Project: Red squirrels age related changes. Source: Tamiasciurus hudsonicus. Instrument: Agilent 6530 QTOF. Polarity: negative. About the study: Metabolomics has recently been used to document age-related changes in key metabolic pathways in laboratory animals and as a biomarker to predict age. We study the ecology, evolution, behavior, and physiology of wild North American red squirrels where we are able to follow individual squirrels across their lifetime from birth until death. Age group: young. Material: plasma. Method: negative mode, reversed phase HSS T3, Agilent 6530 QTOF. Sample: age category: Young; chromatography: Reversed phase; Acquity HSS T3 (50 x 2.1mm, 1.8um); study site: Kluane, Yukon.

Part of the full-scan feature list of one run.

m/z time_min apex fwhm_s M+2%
365.106 22.50 1.6e3 2 -
334.251 22.50 1.5e3 3 -
342.151 22.50 1.4e3 3 -
348.101 22.50 1.3e3 3 -
400.156 22.51 4.5e3 4 14
606.335 22.51 3.0e3 3 -
385.292 22.51 2.2e3 2 -
607.349 22.51 1.6e3 3 -
736.551 22.51 6.3e3 3 -
528.309 22.51 5.2e3 2 44
987.643 22.51 2.6e3 4 28
945.630 22.51 2.5e3 3 -
804.536 22.51 2.2e3 3 -
439.340 22.51 2.1e3 3 -
814.524 22.51 1.7e3 3 -
313.169 22.51 1.6e3 4 -
850.616 22.52 8.8e3 3 -
640.294 22.52 5.1e3 3 -
494.326 22.52 4.9e3 3 -
626.282 22.52 4.4e3 3 -
612.306 22.52 4.3e3 4 -
423.278 22.52 4.1e3 3 -
680.295 22.52 1.8e3 3 -
614.309 22.52 1.8e3 3 -
338.156 22.52 1.5e3 5 -
275.170 22.52 1.4e3 9 -
363.252 22.53 6.7e3 3 -
690.323 22.53 4.6e3 4 -
975.640 22.53 3.2e3 3 -
416.289 22.53 2.2e3 4 -
820.519 22.53 2.1e3 4 -
758.313 22.53 1.3e3 3 -
405.306 22.54 4.5e3 3 -
369.238 22.54 3.0e3 5 -
489.310 22.54 2.1e3 7 -
534.284 22.54 1.4e3 3 -
599.319 22.54 1.4e3 9 -
367.244 22.55 6.6e3 9 -
516.322 22.55 4.6e3 3 41
449.323 22.55 2.9e3 3 -
